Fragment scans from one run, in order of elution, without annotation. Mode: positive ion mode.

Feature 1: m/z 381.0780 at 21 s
98.9752 10
116.9857 5
158.9962 11
170.9961 7
201.0062 10
219.0177 12
237.0281 10
240.0218 9
247.0480 9
261.0259 5
265.0588 58
283.0694 8
363.0591 10
381.0781 100

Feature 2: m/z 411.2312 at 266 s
81.0699 10
83.0490 11
93.0697 15
95.0854 11
107.0854 15
121.1011 11
123.0803 15
125.0960 17
127.1116 10
149.0957 13
183.1013 11
297.1297 11
375.2126 9
411.2325 100

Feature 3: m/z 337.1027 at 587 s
202.9889 6
272.8689 12
291.1542 8
337.1032 100

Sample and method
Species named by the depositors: Homo sapiens
Acquired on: Q Exactive
Extract: ethanol
Material: surface swab
Setting: house
Project: Homechem LCMS data
